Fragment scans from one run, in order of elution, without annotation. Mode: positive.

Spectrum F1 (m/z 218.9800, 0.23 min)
strong (>30%): 218.9835
medium (5-30%): 190.9884 200.9727
weak (<5%): 84.9597 162.9937 191.9896 134.9987 172.9780 201.9738 153.0094 84.0809 182.9612 116.9880 102.9701

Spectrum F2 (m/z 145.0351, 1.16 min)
strong (>30%): 122.0191
medium (5-30%): 121.9659 97.0075 84.9598
weak (<5%): 104.0084 56.9652

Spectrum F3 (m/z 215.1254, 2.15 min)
strong (>30%): 215.1252
medium (5-30%): 84.9598 157.0258 158.9276 176.9381 136.9020 102.9705
weak (<5%): 101.0569 93.0050 57.8981 53.0702

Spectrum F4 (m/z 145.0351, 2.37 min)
strong (>30%): 122.0191
medium (5-30%): 121.9659 97.0075 128.0494 84.9597
weak (<5%): 104.0086 78.9971

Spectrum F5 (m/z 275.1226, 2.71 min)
strong (>30%): 275.1223
medium (5-30%): 62.9823
weak (<5%): 240.1954 72.8952 159.0515 99.8886 65.0706

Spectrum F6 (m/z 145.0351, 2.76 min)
strong (>30%): 122.0191
medium (5-30%): 121.9660 97.0075
weak (<5%): 84.9597 104.0085 62.9293

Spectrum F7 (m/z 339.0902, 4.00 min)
strong (>30%): 90.9765 271.1025
medium (5-30%): 311.0938 293.0836 87.9769
weak (<5%): 62.9821 272.1061

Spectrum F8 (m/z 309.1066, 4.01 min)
strong (>30%): 309.1064
medium (5-30%): 159.0390
weak (<5%): 291.0959 291.2100 258.0655 235.0485 281.2267 268.9953

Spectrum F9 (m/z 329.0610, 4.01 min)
strong (>30%): 80.9479
medium (5-30%): 260.0618 237.0459 235.0509 254.1984 217.0570 253.1939
weak (<5%): 258.0674 219.0349

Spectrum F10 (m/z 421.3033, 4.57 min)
strong (>30%): 421.3026
medium (5-30%): 315.1675
weak (<5%): 316.1692 312.7572 265.0559

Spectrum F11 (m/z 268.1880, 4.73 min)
strong (>30%): 250.1772 268.1877
medium (5-30%): 224.1248 215.1193 227.1381 260.7183 159.8210 63.9771

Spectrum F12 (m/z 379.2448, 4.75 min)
strong (>30%): 379.2455
weak (<5%): 361.2877 79.4336 94.6741 52.2083 67.1665 112.2680

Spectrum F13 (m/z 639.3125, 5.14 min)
strong (>30%): 224.0656 335.1343
medium (5-30%): 337.1508 347.1330 212.0657 313.1535 315.1685 336.1374 225.0702
weak (<5%): 526.0837

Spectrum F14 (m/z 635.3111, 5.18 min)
strong (>30%): 349.1431
medium (5-30%): 367.1542 224.0593 350.1478 361.1461 510.2287 331.1322 537.6170 486.9695
weak (<5%): 143.8765 142.8753 388.0706 282.9749

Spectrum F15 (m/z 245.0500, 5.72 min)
strong (>30%): 245.0497
medium (5-30%): 216.0462 203.0394 110.0823 73.0111 68.8799

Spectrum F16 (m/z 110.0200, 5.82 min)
strong (>30%): 87.0040
medium (5-30%): 96.0092 77.9988 72.9371 67.0545
weak (<5%): 90.9478

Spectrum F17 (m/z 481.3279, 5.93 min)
strong (>30%): 481.3304 184.0738
medium (5-30%): 104.1065 426.2397 308.1184 53.9675

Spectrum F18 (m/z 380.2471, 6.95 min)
strong (>30%): 339.2209 357.2314 321.2094
medium (5-30%): 340.2254 139.1550 123.0435 204.9273 96.9668

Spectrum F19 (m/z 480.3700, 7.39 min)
strong (>30%): 480.3665 292.2242
weak (<5%): 293.2284 135.9001 425.3341 96.0763

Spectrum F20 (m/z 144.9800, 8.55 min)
strong (>30%): 121.9660
medium (5-30%): 62.9294 103.9554
weak (<5%): 144.9819

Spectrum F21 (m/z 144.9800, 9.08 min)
strong (>30%): 121.9661
medium (5-30%): 62.9294 103.9555
weak (<5%): 144.9821

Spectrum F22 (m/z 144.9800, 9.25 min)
strong (>30%): 121.9660
medium (5-30%): 62.9294 103.9554
weak (<5%): 144.9820

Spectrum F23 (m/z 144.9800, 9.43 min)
strong (>30%): 121.9660
medium (5-30%): 62.9294 103.9554
weak (<5%): 144.9819

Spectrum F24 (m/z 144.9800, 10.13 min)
strong (>30%): 121.9660
medium (5-30%): 62.9294 103.9554
weak (<5%): 144.9821

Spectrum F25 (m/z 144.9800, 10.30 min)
strong (>30%): 121.9660
medium (5-30%): 62.9294 103.9555
weak (<5%): 144.9821

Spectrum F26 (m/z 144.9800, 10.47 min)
strong (>30%): 121.9660
medium (5-30%): 62.9294 103.9554
weak (<5%): 144.9820

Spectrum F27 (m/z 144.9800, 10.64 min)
strong (>30%): 121.9660
medium (5-30%): 62.9294 103.9554
weak (<5%): 144.9818

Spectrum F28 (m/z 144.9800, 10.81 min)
strong (>30%): 121.9660
medium (5-30%): 62.9294 103.9554
weak (<5%): 144.9819

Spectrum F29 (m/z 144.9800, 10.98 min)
strong (>30%): 121.9660
medium (5-30%): 62.9294 103.9554
weak (<5%): 144.9819

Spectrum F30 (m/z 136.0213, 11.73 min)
strong (>30%): 136.0215
weak (<5%): 64.9051 59.9678

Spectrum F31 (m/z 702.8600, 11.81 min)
strong (>30%): 226.9514 90.9765 158.9640
medium (5-30%): 362.9273
weak (<5%): 294.9379

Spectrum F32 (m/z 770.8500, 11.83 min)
strong (>30%): 226.9513 158.9641 90.9766
medium (5-30%): 362.9256
weak (<5%): 473.3416

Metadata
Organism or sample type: Rattus
Acquired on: Q Exactive
Preparation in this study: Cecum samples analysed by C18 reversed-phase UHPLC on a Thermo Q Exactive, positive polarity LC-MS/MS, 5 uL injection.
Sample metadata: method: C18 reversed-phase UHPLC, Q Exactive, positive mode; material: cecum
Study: SEED - Rat Cecum
Repository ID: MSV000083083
